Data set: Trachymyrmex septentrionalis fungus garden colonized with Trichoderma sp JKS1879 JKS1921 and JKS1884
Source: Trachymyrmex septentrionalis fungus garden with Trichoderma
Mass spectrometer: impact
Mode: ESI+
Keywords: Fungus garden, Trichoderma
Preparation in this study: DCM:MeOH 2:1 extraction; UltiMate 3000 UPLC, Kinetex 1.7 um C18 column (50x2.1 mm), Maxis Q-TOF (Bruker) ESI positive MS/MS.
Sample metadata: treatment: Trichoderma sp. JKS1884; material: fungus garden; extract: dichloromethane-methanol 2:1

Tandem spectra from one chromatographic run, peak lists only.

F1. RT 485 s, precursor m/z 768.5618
# low abundance, up to 10%
164.0138 / 502.4123 / 474.3689 / 764.5312 / 185.0793 / 313.2739 / 468.2787 / 531.2690 / 259.2500 / 510.3896 / 211.1452 / 353.1911 / 595.4720 / 765.4915 / 105.0783 / 296.1519 / 408.1154 / 453.1165 / 145.0875 / 397.3013
# less abundant, 10 to 40%
184.0740
# abundant, over 40%
768.5588

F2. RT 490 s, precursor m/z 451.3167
# low abundance, up to 10%
159.0846 / 448.3792 / 186.1897 / 226.2478 / 100.0821 / 152.1464 / 158.0944 / 328.0945 / 149.0616 / 193.2047 / 337.1873 / 368.0135 / 182.1822 / 350.3408
# less abundant, 10 to 40%
300.3306 / 168.1853 / 200.2386 / 173.1044
# abundant, over 40%
451.3141

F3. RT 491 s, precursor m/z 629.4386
# low abundance, up to 10%
335.2280 / 471.3382 / 205.1216 / 529.3563 / 501.3123 / 350.1982 / 351.2119 / 346.1617 / 97.1050 / 133.1039 / 197.1376 / 224.0651
# less abundant, 10 to 40%
247.1317 / 527.3275 / 528.3381 / 223.0617 / 347.1836 / 125.1020 / 355.0732
# abundant, over 40%
629.4346 / 627.4260 / 349.1992

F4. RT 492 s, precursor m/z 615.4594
# low abundance, up to 10%
333.2023 / 301.2112 / 320.2266 / 329.2426 / 318.2130 / 336.1798 / 612.4229 / 330.2410 / 339.2492 / 543.2849 / 599.4775 / 321.2429 / 331.1978 / 600.4682
# less abundant, 10 to 40%
319.2262 / 317.2072 / 613.4462 / 338.2407 / 336.2215
# abundant, over 40%
615.4606 / 335.2187 / 337.2323

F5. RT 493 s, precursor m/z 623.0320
# low abundance, up to 10%
541.0082 / 351.9574 / 289.9441 / 457.9848 / 478.9846 / 353.9541 / 559.0199 / 395.9673 / 333.9479 / 329.9575 / 290.9276 / 620.7056
# less abundant, 10 to 40%
477.9892 / 558.0174 / 475.9939 / 393.9696 / 455.9858 / 415.9731 / 413.9767 / 331.9548
# abundant, over 40%
540.0052 / 623.0335

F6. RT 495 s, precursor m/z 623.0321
# low abundance, up to 10%
351.9605 / 289.9441 / 457.9855 / 478.9872 / 353.9581 / 559.0198 / 329.9582 / 352.9463 / 373.9640 / 416.9558 / 620.7034
# less abundant, 10 to 40%
558.0162 / 393.9691 / 475.9944 / 455.9892 / 413.9751 / 541.0084 / 415.9712 / 331.9554
# abundant, over 40%
540.0058 / 623.0341 / 477.9874

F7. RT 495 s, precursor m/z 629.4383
# low abundance, up to 10%
349.2049 / 331.1889 / 447.3103 / 335.2159 / 317.2074 / 195.0645 / 609.4216 / 333.2019 / 528.3376 / 319.2238 / 415.3192 / 248.1318 / 610.4085
# less abundant, 10 to 40%
629.4351 / 247.1333 / 347.1826 / 527.3298 / 235.0956 / 197.0794 / 206.1271
# abundant, over 40%
627.4209 / 205.1191

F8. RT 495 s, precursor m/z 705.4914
# low abundance, up to 10%
294.1399 / 295.1539 / 377.1896 / 577.3685 / 335.1424 / 263.1274 / 488.2664 / 435.2708 / 617.4059 / 391.2434 / 335.2176 / 578.3773
# less abundant, 10 to 40%
487.2655 / 575.3516 / 423.2380 / 576.3562 / 463.2677 / 207.0980 / 557.3502 / 223.1302 / 435.2320
# abundant, over 40%
184.0758

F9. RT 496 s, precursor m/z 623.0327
# low abundance, up to 10%
331.9531 / 351.9570 / 457.9800 / 289.9444 / 620.7065 / 353.9554 / 559.0171 / 395.9617 / 602.0200 / 391.9760 / 333.9466
# less abundant, 10 to 40%
477.9874 / 558.0172 / 475.9935 / 393.9685 / 455.9833 / 415.9729 / 413.9777 / 541.0107
# abundant, over 40%
623.0321 / 540.0053

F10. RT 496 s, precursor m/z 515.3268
# low abundance, up to 10%
292.0820 / 348.1482 / 515.3243 / 460.2683 / 215.0470 / 441.2532 / 442.2470 / 349.1613
# less abundant, 10 to 40%
404.2045 / 459.2664 / 197.0371
# abundant, over 40%
403.2027 / 347.1375 / 291.0768

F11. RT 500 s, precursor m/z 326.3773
# low abundance, up to 10%
324.3291 / 102.0960 / 137.1000 / 172.0942 / 309.3159 / 324.3141 / 324.3606 / 175.1403 / 286.3074 / 161.0466 / 144.1385 / 184.1766 / 307.1820 / 228.2354 / 307.3253 / 200.2080
# less abundant, 10 to 40%
284.2968 / 285.3002
# abundant, over 40%
326.3756

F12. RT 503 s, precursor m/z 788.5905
# low abundance, up to 10%
274.2531 / 275.2395 / 257.2230 / 273.2211 / 185.0771 / 292.2614 / 126.0954 / 245.2285 / 291.2337 / 156.1059 / 147.0831 / 301.2962 / 261.2216 / 145.1028 / 574.5191 / 119.0891 / 282.2802
# less abundant, 10 to 40%
138.0948 / 300.2883 / 290.2490 / 308.2582
# abundant, over 40%
184.0754

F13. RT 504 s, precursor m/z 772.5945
# low abundance, up to 10%
185.0778 / 382.4369 / 280.2667 / 360.3221 / 109.1073 / 574.5111 / 413.2640 / 245.2273 / 274.2562 / 556.5041 / 301.2917 / 592.5214 / 265.2518 / 257.2220 / 293.2716 / 276.2437 / 410.3587 / 293.2447
# less abundant, 10 to 40%
300.2878 / 292.2593 / 275.2356
# abundant, over 40%
184.0755

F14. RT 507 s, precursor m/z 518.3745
# low abundance, up to 10%
418.2577 / 249.0691 / 306.1325 / 474.3187
# less abundant, 10 to 40%
417.2537 / 305.1297 / 362.1951 / 473.3166
# abundant, over 40%
361.1915

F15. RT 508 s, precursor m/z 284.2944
# low abundance, up to 10%
98.1027 / 267.2881 / 112.1176 / 210.2240 / 252.2705 / 238.2484 / 154.1667 / 196.2085 / 99.1118 / 113.1203 / 95.0887 / 184.2061 / 111.1226 / 182.1926 / 110.0775 / 282.2884 / 175.1264 / 242.2504 / 255.1208 / 256.1263
# less abundant, 10 to 40%
266.2841
# abundant, over 40%
284.2938

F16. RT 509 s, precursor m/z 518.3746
# low abundance, up to 10%
474.3194 / 306.1355 / 418.2584 / 250.0738 / 416.3500
# less abundant, 10 to 40%
305.1292 / 362.1949 / 473.3156 / 249.0693
# abundant, over 40%
361.1905 / 417.2519

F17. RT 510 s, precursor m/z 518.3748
# low abundance, up to 10%
418.2532 / 473.3168 / 291.1137 / 348.1891 / 403.2404 / 235.0515 / 474.3288 / 361.1028
# less abundant, 10 to 40%
305.1296 / 362.1965 / 347.1779 / 249.0729 / 306.1349
# abundant, over 40%
361.1903 / 417.2524

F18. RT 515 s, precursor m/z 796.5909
# low abundance, up to 10%
199.1365 / 340.3894 / 383.2387 / 185.1169 / 181.1231 / 616.5407 / 341.3890 / 350.3769 / 161.1317 / 794.5728 / 225.1055 / 517.3430 / 119.0888 / 171.1028 / 736.5315 / 338.2927 / 107.0899 / 320.1759 / 151.1161 / 167.1118
# less abundant, 10 to 40%
184.0746
# abundant, over 40%
796.5903

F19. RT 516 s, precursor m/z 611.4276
# low abundance, up to 10%
609.6724 / 313.1757 / 291.1964 / 333.1965 / 317.2092 / 352.3924
# less abundant, 10 to 40%
608.6697 / 332.1913
# abundant, over 40%
611.4276 / 331.1866

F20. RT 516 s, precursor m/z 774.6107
# low abundance, up to 10%
247.2407 / 283.2823 / 301.2911 / 559.5251 / 205.1980 / 611.4252 / 278.2519 / 135.1193 / 292.2610 / 264.2720
# less abundant, 10 to 40%
300.2900 / 594.5423 / 277.2545 / 282.2829 / 259.2431 / 576.5359 / 295.2896 / 577.5368 / 595.5453
# abundant, over 40%
184.0759 / 294.2782 / 276.2682

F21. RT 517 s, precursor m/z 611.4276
# low abundance, up to 10%
124.0929 / 352.3898 / 317.2056 / 296.3275 / 125.0890 / 297.3321 / 375.2025 / 334.2115 / 590.6745 / 353.3910
# less abundant, 10 to 40%
608.6673 / 609.6744 / 333.2000 / 332.1901
# abundant, over 40%
611.4279 / 331.1858

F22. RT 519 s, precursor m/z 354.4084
# low abundance, up to 10%
284.2944
# less abundant, 10 to 40%
313.3270
# abundant, over 40%
354.4082 / 312.3254

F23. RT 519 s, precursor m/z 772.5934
# less abundant, 10 to 40%
310.2727 / 278.2473 / 280.2612 / 592.5292 / 376.3184 / 574.5109 / 308.2586 / 572.5014 / 294.2760 / 275.2386 / 590.5135 / 264.2669 / 575.5233 / 311.2801 / 293.2553 / 282.2748 / 257.2217 / 576.5350
# abundant, over 40%
184.0750 / 290.2468 / 292.2617 / 300.2913

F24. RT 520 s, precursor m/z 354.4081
# low abundance, up to 10%
313.3284 / 284.2946 / 352.3900
# less abundant, 10 to 40%
312.3260
# abundant, over 40%
354.4082

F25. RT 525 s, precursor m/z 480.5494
# low abundance, up to 10%
173.1005 / 201.1283 / 284.3263 / 383.3718 / 202.1320 / 336.3568 / 228.2693 / 441.2962 / 284.3519 / 145.0637 / 478.5005 / 478.5326 / 256.3066 / 385.3903 / 244.2607 / 174.0975 / 109.1035 / 337.3594 / 326.3344 / 283.0951
# less abundant, 10 to 40%
382.3646
# abundant, over 40%
480.5483

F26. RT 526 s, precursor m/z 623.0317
# low abundance, up to 10%
289.9431 / 351.9606 / 457.9839 / 395.9657 / 478.9863 / 353.9521 / 373.9628 / 411.9808 / 559.0196 / 349.9657
# less abundant, 10 to 40%
558.0157 / 475.9922 / 393.9692 / 455.9872 / 413.9766 / 620.7064 / 415.9716 / 541.0093 / 331.9541
# abundant, over 40%
540.0051 / 623.0330 / 477.9900

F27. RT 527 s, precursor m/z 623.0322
# low abundance, up to 10%
331.9533 / 541.0093 / 620.7074 / 351.9601 / 457.9867 / 289.9456 / 353.9567 / 291.9366 / 287.9473 / 395.9677 / 559.0243
# less abundant, 10 to 40%
477.9887 / 558.0159 / 475.9935 / 393.9696 / 455.9880 / 413.9767 / 415.9731
# abundant, over 40%
540.0052 / 623.0310

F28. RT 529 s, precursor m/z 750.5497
# low abundance, up to 10%
496.3246 / 184.0764 / 320.2615 / 570.4844
# abundant, over 40%
750.5503

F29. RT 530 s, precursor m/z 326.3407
# low abundance, up to 10%
284.3289 / 186.1844 / 225.1127 / 306.3153 / 254.2430 / 161.1399 / 175.0546 / 263.1766 / 102.0954 / 152.1455 / 228.2369 / 208.2077 / 172.0959 / 180.1794 / 209.0884
# less abundant, 10 to 40%
324.3234
# abundant, over 40%
326.3394

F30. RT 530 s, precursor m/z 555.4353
# low abundance, up to 10%
262.2527 / 457.2899 / 300.3184 / 213.1627 / 181.1343 / 289.1745 / 535.5610
# less abundant, 10 to 40%
128.0724 / 130.0916 / 288.1643 / 241.1559 / 297.3351 / 174.0776 / 116.0748 / 396.3381 / 534.6028 / 227.1452
# abundant, over 40%
552.6032 / 553.6138 / 287.1624 / 156.0672 / 296.3302
